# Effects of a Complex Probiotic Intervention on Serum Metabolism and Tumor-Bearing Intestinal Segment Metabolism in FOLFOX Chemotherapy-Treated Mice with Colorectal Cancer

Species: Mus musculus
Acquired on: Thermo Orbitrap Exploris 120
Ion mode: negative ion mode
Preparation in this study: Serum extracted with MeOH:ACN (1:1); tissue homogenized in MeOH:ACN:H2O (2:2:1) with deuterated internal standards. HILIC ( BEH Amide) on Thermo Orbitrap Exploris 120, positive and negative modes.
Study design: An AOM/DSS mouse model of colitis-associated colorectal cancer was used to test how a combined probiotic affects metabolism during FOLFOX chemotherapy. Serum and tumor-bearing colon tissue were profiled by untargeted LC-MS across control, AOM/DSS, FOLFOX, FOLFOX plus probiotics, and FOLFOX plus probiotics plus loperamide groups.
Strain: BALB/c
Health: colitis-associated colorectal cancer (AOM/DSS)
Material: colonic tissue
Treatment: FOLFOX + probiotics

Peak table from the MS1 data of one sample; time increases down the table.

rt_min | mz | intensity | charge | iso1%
2.71 | 293.029 | 4.0e5 | 1 | 19
2.71 | 261.108 | 3.6e5 | - | -
2.71 | 100.040 | 3.5e5 | - | -
2.71 | 309.006 | 3.5e5 | - | -
2.71 | 368.123 | 3.4e5 | - | -
2.71 | 340.070 | 3.4e5 | - | -
2.71 | 477.063 | 2.9e5 | - | -
2.71 | 88.004 | 2.9e5 | - | -
2.71 | 461.087 | 2.9e5 | - | -
2.71 | 358.116 | 2.9e5 | 1 | 26
2.71 | 219.048 | 2.9e5 | - | -
2.71 | 212.067 | 2.8e5 | - | -
2.71 | 314.064 | 2.8e5 | - | -
2.71 | 258.054 | 2.4e5 | - | -
2.71 | 245.042 | 2.3e5 | - | -
2.71 | 248.994 | 2.0e5 | - | -
2.71 | 443.114 | 2.0e5 | - | -
2.71 | 116.928 | 1.7e5 | - | -
2.71 | 404.008 | 1.7e5 | - | -
2.71 | 188.035 | 1.6e5 | - | -
2.71 | 312.049 | 1.6e5 | - | -
2.71 | 229.144 | 1.5e5 | - | -
2.71 | 375.031 | 1.4e5 | - | -
2.72 | 236.004 | 1.5e6 | 1 | 7
2.72 | 215.032 | 9.9e5 | 1 | 7
2.72 | 253.030 | 6.0e5 | - | -
2.72 | 158.045 | 5.7e5 | - | -
2.72 | 239.076 | 5.6e5 | - | -
2.72 | 372.057 | 5.5e5 | 1 | 22
2.72 | 388.034 | 5.3e5 | 1 | 14
2.72 | 192.033 | 3.1e5 | - | -
2.72 | 259.093 | 2.6e5 | - | -
2.72 | 227.066 | 2.5e5 | - | -
2.72 | 228.993 | 2.4e5 | - | -
2.72 | 308.054 | 2.3e5 | - | -
2.72 | 275.053 | 2.1e5 | - | -
2.72 | 343.099 | 1.8e5 | - | -
2.72 | 456.208 | 1.7e5 | - | -
2.73 | 258.145 | 7.2e5 | - | -
2.73 | 211.001 | 5.6e5 | - | -
2.73 | 155.001 | 4.2e5 | - | -
2.73 | 365.130 | 3.4e5 | - | -
2.73 | 302.134 | 3.3e5 | - | -
2.73 | 244.129 | 2.1e5 | - | -
2.73 | 448.043 | 1.9e5 | - | -
2.73 | 391.008 | 1.5e5 | - | -
2.75 | 187.108 | 1.4e6 | - | -
2.75 | 173.093 | 8.3e5 | - | -
2.75 | 309.111 | 6.5e5 | - | -
2.75 | 359.013 | 3.4e5 | 1 | 24
2.75 | 203.999 | 3.0e5 | - | -
2.75 | 543.277 | 2.5e5 | - | -
2.75 | 267.098 | 2.4e5 | - | -
2.75 | 174.992 | 2.3e5 | - | -
2.75 | 162.939 | 2.2e5 | - | -
2.75 | 357.107 | 2.1e5 | - | -
2.75 | 470.035 | 1.7e5 | - | -
2.76 | 167.020 | 3.1e5 | - | -
2.76 | 235.973 | 2.4e5 | - | -
2.76 | 343.036 | 2.0e5 | - | -
2.77 | 208.984 | 1.7e6 | - | -
2.77 | 203.103 | 9.0e5 | - | -
2.77 | 160.061 | 6.4e5 | - | -
2.77 | 209.948 | 5.0e5 | - | -
2.77 | 137.035 | 3.9e5 | - | -
2.77 | 410.156 | 3.0e5 | - | -
2.77 | 215.103 | 1.7e5 | - | -
2.78 | 286.977 | 1.7e6 | - | -
2.78 | 266.018 | 9.9e5 | 1 | 16
2.78 | 403.101 | 6.4e5 | 1 | 17
2.78 | 351.096 | 2.1e5 | - | -
2.79 | 338.011 | 6.7e5 | 1 | 9
2.79 | 306.085 | 6.0e5 | - | -
2.79 | 1072.603 | 3.9e5 | - | -
2.79 | 199.072 | 3.7e5 | - | -
2.79 | 1010.095 | 3.6e5 | 1 | 98
2.79 | 316.033 | 3.4e5 | - | -
2.79 | 1198.614 | 3.4e5 | - | -
2.79 | 955.575 | 3.3e5 | 1 | 77
2.79 | 886.080 | 2.7e5 | 1 | 46
2.79 | 1136.607 | 2.5e5 | 1 | 64
2.79 | 367.091 | 2.2e5 | - | -
2.79 | 433.069 | 2.2e5 | - | -
2.79 | 893.068 | 2.2e5 | - | -
2.79 | 948.089 | 2.1e5 | - | -
2.79 | 1074.102 | 1.8e5 | 2 | 112
2.80 | 79.957 | 1.6e6 | - | -
2.80 | 999.607 | 1.5e6 | 1 | 69
2.80 | 937.100 | 1.5e6 | 2 | 176
2.80 | 1062.114 | 1.4e6 | 2 | 173
2.80 | 1124.621 | 1.1e6 | 1 | 108
2.80 | 125.006 | 1.1e6 | - | -
2.80 | 1186.627 | 1.1e6 | 2 | 77
2.80 | 374.035 | 9.4e5 | - | -
2.80 | 83.231 | 3.4e5 | - | -
2.80 | 97.122 | 3.4e5 | - | -
2.80 | 211.039 | 2.9e5 | - | -
2.80 | 628.057 | 2.8e5 | - | -
2.80 | 1135.610 | 2.5e5 | 2 | 152
2.80 | 503.041 | 2.4e5 | - | -
2.80 | 326.995 | 1.7e5 | - | -
2.80 | 111.013 | 1.7e5 | - | -
2.80 | 749.578 | 1.5e5 | - | -
2.81 | 125.004 | 4.6e5 | - | -
2.81 | 1018.081 | 2.5e5 | 1 | 81
2.81 | 560.063 | 2.0e5 | - | -
2.82 | 181.028 | 1.2e6 | - | -
2.82 | 116.035 | 4.1e5 | - | -
2.82 | 1135.109 | 3.8e5 | 1 | 102
2.82 | 885.082 | 3.5e5 | - | -
2.82 | 205.064 | 3.4e5 | - | -
2.82 | 166.029 | 3.1e5 | - | -
2.82 | 1197.616 | 3.1e5 | - | -
2.82 | 1199.614 | 2.7e5 | - | -
2.82 | 1010.596 | 2.4e5 | 2 | 149
2.82 | 1080.590 | 2.3e5 | 1 | 78
2.82 | 1143.096 | 2.3e5 | - | -
2.82 | 1073.105 | 2.0e5 | 2 | 179
2.82 | 949.087 | 1.9e5 | 2 | 71
2.82 | 291.043 | 1.9e5 | - | -
2.82 | 227.128 | 1.9e5 | - | -
2.82 | 1198.117 | 1.8e5 | 1 | 117
2.84 | 947.589 | 4.2e5 | - | -
2.84 | 1037.059 | 2.9e5 | 1 | 39
2.84 | 885.582 | 1.7e5 | 1 | 86
2.84 | 541.071 | 1.5e5 | - | -
2.85 | 771.056 | 9.6e5 | 1 | 26
2.85 | 896.071 | 7.3e5 | - | -
2.85 | 787.030 | 6.4e5 | 1 | 21
2.85 | 304.069 | 5.1e5 | - | -
2.85 | 367.104 | 4.3e5 | - | -
2.85 | 912.045 | 4.2e5 | - | -
2.85 | 1023.081 | 3.0e5 | 1 | 27
2.85 | 648.036 | 2.6e5 | - | -
2.85 | 1022.083 | 2.4e5 | - | -
2.85 | 396.187 | 2.4e5 | - | -
2.85 | 187.002 | 2.1e5 | - | -
2.85 | 647.039 | 1.9e5 | - | -
2.85 | 914.042 | 1.9e5 | - | -
2.85 | 1147.099 | 1.9e5 | 1 | 97
2.85 | 447.127 | 1.8e5 | - | -
2.86 | 521.034 | 1.5e6 | 1 | 9
2.86 | 308.097 | 1.1e6 | - | -
2.86 | 242.051 | 9.8e5 | - | -
2.86 | 537.004 | 9.2e5 | 1 | 18
2.86 | 646.045 | 8.7e5 | - | -
2.86 | 128.028 | 7.8e5 | - | -
2.86 | 662.016 | 6.8e5 | 1 | 14
2.86 | 305.247 | 5.1e5 | - | -
2.86 | 322.113 | 4.3e5 | - | -
2.86 | 809.010 | 3.6e5 | - | -
2.86 | 427.125 | 3.5e5 | - | -
2.86 | 331.263 | 3.0e5 | - | -
2.86 | 934.024 | 2.4e5 | - | -
2.86 | 307.263 | 1.7e5 | - | -
2.86 | 146.082 | 1.5e5 | - | -
2.86 | 918.050 | 1.5e5 | - | -
2.86 | 1059.037 | 1.5e5 | - | -
2.86 | 811.008 | 1.4e5 | - | -
2.87 | 396.004 | 1.7e6 | 1 | 22
2.87 | 227.960 | 1.3e6 | - | -
2.87 | 411.981 | 1.1e6 | 1 | 8
2.87 | 320.061 | 1.1e6 | 1 | 14
2.87 | 275.031 | 1.0e6 | - | -
2.87 | 368.117 | 1.0e6 | 1 | 16
2.87 | 327.232 | 9.2e5 | - | -
2.87 | 274.060 | 6.6e5 | - | -
2.87 | 302.051 | 6.5e5 | - | -
2.87 | 293.175 | 6.4e5 | - | -
2.87 | 400.032 | 5.8e5 | - | -
2.87 | 128.041 | 5.6e5 | - | -
2.87 | 291.005 | 5.0e5 | - | -
2.87 | 128.040 | 4.9e5 | - | -
2.87 | 416.010 | 4.3e5 | - | -
2.87 | 198.074 | 4.1e5 | - | -
2.87 | 335.039 | 3.8e5 | - | -
2.87 | 323.077 | 3.7e5 | - | -
2.87 | 351.017 | 3.4e5 | - | -
2.87 | 683.994 | 3.4e5 | - | -
2.87 | 275.995 | 3.2e5 | - | -
2.87 | 286.023 | 3.0e5 | - | -
2.87 | 301.201 | 2.9e5 | - | -
2.87 | 793.036 | 2.7e5 | - | -
2.87 | 260.022 | 2.6e5 | - | -
2.87 | 668.023 | 2.6e5 | - | -
2.87 | 142.998 | 2.5e5 | - | -
2.87 | 319.077 | 2.2e5 | - | -
2.87 | 270.046 | 2.2e5 | - | -
2.87 | 329.182 | 2.0e5 | - | -
2.87 | 117.069 | 2.0e5 | - | -
2.87 | 297.242 | 1.6e5 | - | -
2.87 | 339.053 | 1.6e5 | - | -
2.87 | 472.236 | 1.5e5 | - | -
2.88 | 281.995 | 9.8e5 | 1 | 5
2.88 | 258.082 | 8.5e5 | 1 | 16
2.88 | 331.011 | 7.8e5 | - | -
2.88 | 209.948 | 5.2e5 | - | -
2.88 | 558.980 | 5.0e5 | 1 | 22
2.88 | 206.010 | 4.9e5 | - | -
2.88 | 417.999 | 4.7e5 | - | -
2.88 | 433.973 | 3.8e5 | - | -
2.88 | 543.001 | 3.4e5 | 1 | 27
2.88 | 342.096 | 3.1e5 | - | -
2.88 | 142.020 | 2.2e5 | - | -
2.88 | 125.900 | 2.1e5 | - | -
2.88 | 428.990 | 2.1e5 | - | -
2.88 | 312.086 | 2.1e5 | - | -
2.88 | 413.014 | 1.8e5 | - | -
2.88 | 493.983 | 1.7e5 | - | -
2.88 | 574.956 | 1.7e5 | - | -
2.88 | 705.974 | 1.7e5 | - | -
2.88 | 478.007 | 1.7e5 | - | -
2.88 | 213.012 | 1.7e5 | - | -
2.88 | 830.987 | 1.5e5 | - | -
2.88 | 580.969 | 1.5e5 | - | -
2.89 | 288.119 | 5.0e5 | - | -
2.89 | 333.986 | 4.7e5 | - | -
2.89 | 192.033 | 3.8e5 | - | -
2.89 | 363.997 | 2.4e5 | - | -
2.89 | 349.963 | 2.4e5 | - | -
2.89 | 348.021 | 2.3e5 | - | -
2.89 | 365.094 | 2.1e5 | - | -
2.89 | 325.088 | 1.8e5 | - | -
2.89 | 392.159 | 1.7e5 | - | -
2.89 | 284.970 | 1.6e5 | - | -
2.89 | 268.993 | 1.5e5 | - | -
2.89 | 309.279 | 1.5e5 | - | -
2.90 | 341.082 | 9.1e5 | 1 | 10
2.90 | 267.145 | 6.4e5 | - | -
2.90 | 167.020 | 5.4e5 | - | -
2.90 | 452.064 | 4.7e5 | - | -
2.90 | 351.114 | 2.9e5 | - | -
2.90 | 329.027 | 1.8e5 | 1 | 37
2.90 | 535.143 | 1.6e5 | - | -
2.90 | 271.967 | 1.5e5 | - | -
2.91 | 262.069 | 1.7e6 | 1 | 12
2.91 | 343.036 | 1.4e6 | 1 | 12
2.91 | 383.121 | 1.1e6 | - | -
2.91 | 322.077 | 9.8e5 | - | -
2.91 | 399.095 | 8.9e5 | - | -
2.91 | 338.055 | 7.2e5 | 1 | 18
2.91 | 163.039 | 6.0e5 | - | -
2.91 | 224.958 | 5.5e5 | - | -
2.91 | 387.070 | 4.9e5 | 1 | 30
2.91 | 199.969 | 4.9e5 | - | -
2.91 | 403.048 | 3.7e5 | - | -
2.91 | 308.124 | 3.7e5 | - | -
2.91 | 306.096 | 3.2e5 | - | -
2.91 | 474.058 | 3.1e5 | - | -
2.91 | 490.032 | 2.9e5 | - | -
2.91 | 473.124 | 2.9e5 | - | -
2.91 | 202.048 | 2.8e5 | - | -
2.91 | 468.042 | 2.7e5 | - | -
2.91 | 421.077 | 2.5e5 | - | -
2.91 | 459.107 | 2.5e5 | - | -
2.91 | 139.026 | 2.4e5 | - | -
2.91 | 390.045 | 2.2e5 | - | -
2.91 | 226.082 | 2.1e5 | - | -
2.91 | 425.039 | 2.0e5 | - | -
2.91 | 409.065 | 1.8e5 | - | -
2.91 | 405.103 | 1.7e5 | - | -
2.92 | 265.043 | 9.1e5 | - | -
2.92 | 278.043 | 7.7e5 | 1 | 13
2.92 | 433.156 | 4.6e5 | - | -
2.92 | 281.017 | 3.9e5 | - | -
2.92 | 218.022 | 3.6e5 | - | -
2.92 | 496.152 | 3.6e5 | - | -
2.92 | 429.135 | 2.8e5 | - | -
2.92 | 372.106 | 2.3e5 | - | -
2.92 | 275.053 | 2.2e5 | - | -
2.92 | 414.074 | 2.1e5 | - | -
2.92 | 282.075 | 2.1e5 | - | -
2.92 | 359.013 | 2.1e5 | - | -
2.92 | 230.114 | 1.9e5 | - | -
2.92 | 420.057 | 1.8e5 | - | -
2.92 | 343.098 | 1.8e5 | - | -
2.92 | 315.080 | 1.8e5 | - | -
2.92 | 220.007 | 1.7e5 | - | -
2.92 | 174.992 | 1.6e5 | - | -
2.92 | 244.077 | 1.6e5 | - | -
2.92 | 124.984 | 1.5e5 | - | -
2.94 | 219.977 | 3.3e5 | - | -
2.94 | 443.114 | 3.1e5 | - | -
2.94 | 283.028 | 3.0e5 | - | -
2.94 | 310.088 | 3.0e5 | - | -
2.94 | 283.077 | 2.4e5 | - | -
2.94 | 203.999 | 2.0e5 | - | -
2.94 | 223.081 | 1.8e5 | - | -
2.94 | 352.056 | 1.8e5 | - | -
2.95 | 238.049 | 1.5e6 | - | -
2.95 | 203.067 | 3.9e5 | - | -
2.95 | 243.061 | 3.4e5 | - | -
2.95 | 224.067 | 3.3e5 | - | -
2.95 | 173.056 | 2.7e5 | - | -
2.95 | 316.088 | 2.2e5 | - | -
2.96 | 244.129 | 1.4e6 | - | -
2.96 | 111.020 | 1.4e6 | - | -
2.96 | 236.004 | 1.1e6 | 1 | 7
2.96 | 272.044 | 9.5e5 | - | -
2.96 | 173.093 | 7.3e5 | - | -
2.96 | 229.082 | 6.0e5 | - | -
2.96 | 128.071 | 5.4e5 | - | -
2.96 | 226.996 | 4.8e5 | - | -
2.96 | 253.030 | 3.8e5 | 1 | 17
2.96 | 215.128 | 3.7e5 | - | -
2.96 | 318.129 | 3.7e5 | - | -
2.96 | 158.118 | 3.5e5 | - | -
2.96 | 390.117 | 3.4e5 | - | -
2.96 | 236.051 | 2.9e5 | - | -
2.96 | 215.067 | 2.9e5 | - | -
2.96 | 245.077 | 2.9e5 | - | -
2.96 | 188.056 | 2.9e5 | - | -
2.96 | 354.045 | 2.4e5 | - | -
2.96 | 132.030 | 2.4e5 | - | -
2.96 | 345.176 | 2.4e5 | - | -
2.96 | 199.072 | 2.3e5 | - | -
2.96 | 143.991 | 2.0e5 | - | -
2.96 | 133.014 | 1.8e5 | - | -
2.96 | 215.103 | 1.7e5 | - | -
2.96 | 362.155 | 1.7e5 | - | -
2.96 | 165.040 | 1.7e5 | - | -
2.96 | 167.013 | 1.5e5 | - | -
2.97 | 171.077 | 1.1e6 | 1 | 8
2.97 | 117.019 | 6.3e5 | - | -
2.97 | 72.993 | 6.0e5 | - | -
2.97 | 196.061 | 6.0e5 | - | -
2.97 | 294.109 | 4.6e5 | - | -
2.97 | 360.106 | 2.5e5 | - | -
2.97 | 151.026 | 2.0e5 | - | -
2.98 | 283.067 | 1.6e6 | - | -
2.98 | 162.939 | 6.7e5 | - | -
2.98 | 452.021 | 1.6e5 | - | -
2.99 | 155.020 | 1.1e6 | - | -
2.99 | 350.868 | 6.9e5 | - | -
2.99 | 119.034 | 6.4e5 | - | -
2.99 | 154.036 | 6.4e5 | - | -
2.99 | 173.008 | 3.9e5 | - | -
2.99 | 99.008 | 3.8e5 | - | -
2.99 | 190.035 | 3.0e5 | - | -
2.99 | 137.024 | 1.8e5 | - | -
3.00 | 214.048 | 1.4e6 | - | -
3.00 | 87.008 | 1.2e6 | - | -
3.00 | 159.965 | 8.6e5 | - | -
3.00 | 307.122 | 7.7e5 | - | -
3.00 | 407.985 | 7.4e5 | - | -
3.00 | 187.072 | 6.6e5 | - | -
3.00 | 505.962 | 6.1e5 | - | -
3.00 | 253.092 | 4.8e5 | - | -
3.00 | 179.038 | 4.8e5 | - | -
3.00 | 246.020 | 3.4e5 | - | -
3.00 | 412.955 | 3.2e5 | - | -
3.00 | 262.092 | 2.7e5 | - | -
3.00 | 221.984 | 2.4e5 | - | -
3.00 | 233.029 | 2.3e5 | - | -
3.00 | 314.979 | 2.3e5 | - | -
3.00 | 214.011 | 2.2e5 | - | -
3.01 | 187.001 | 6.8e5 | - | -
3.01 | 336.970 | 5.4e5 | - | -
3.01 | 396.978 | 4.8e5 | 1 | 25
3.01 | 494.955 | 4.7e5 | - | -
3.01 | 299.002 | 4.3e5 | - | -
3.01 | 228.063 | 3.3e5 | - | -
3.01 | 510.932 | 3.1e5 | - | -
3.01 | 97.978 | 2.5e5 | - | -
3.02 | 434.946 | 7.3e5 | - | -
3.02 | 738.288 | 3.4e5 | - | -
3.02 | 1051.193 | 2.8e5 | 2 | 182
3.02 | 933.247 | 2.7e5 | 2 | 171
3.02 | 438.902 | 2.5e5 | - | -
3.02 | 592.931 | 2.5e5 | - | -
3.02 | 1022.666 | 2.3e5 | - | -
3.02 | 1100.183 | 2.1e5 | 2 | 191
3.02 | 377.208 | 1.8e5 | - | -
3.02 | 240.951 | 1.7e5 | - | -
3.03 | 552.894 | 1.7e6 | 1 | 12
3.03 | 736.793 | 1.5e6 | - | -
3.03 | 604.863 | 1.4e6 | 1 | 16
3.03 | 940.803 | 1.3e6 | - | -
3.03 | 737.789 | 1.2e6 | 1 | 52
3.03 | 1078.715 | 1.2e6 | 1 | 50
3.03 | 834.769 | 1.1e6 | - | -
3.03 | 942.802 | 1.1e6 | - | -
3.03 | 735.796 | 1.0e6 | - | -
3.03 | 835.764 | 9.8e5 | 1 | 83
3.03 | 356.939 | 9.3e5 | - | -
3.03 | 885.754 | 9.3e5 | - | -
3.03 | 1002.698 | 9.1e5 | 1 | 64
3.03 | 650.873 | 8.9e5 | - | -
3.03 | 886.751 | 8.8e5 | - | -
3.03 | 436.905 | 8.7e5 | - | -
3.03 | 952.714 | 8.6e5 | 1 | 94
3.03 | 748.850 | 8.5e5 | - | -
3.03 | 71.875 | 7.8e5 | - | -
3.03 | 984.720 | 7.5e5 | - | -
3.03 | 1178.686 | 7.4e5 | - | -
3.03 | 904.722 | 7.0e5 | 1 | 74
3.03 | 338.928 | 6.8e5 | - | -
3.03 | 983.734 | 6.7e5 | - | -
3.03 | 932.747 | 6.5e5 | 1 | 70
3.03 | 1001.702 | 6.5e5 | - | -
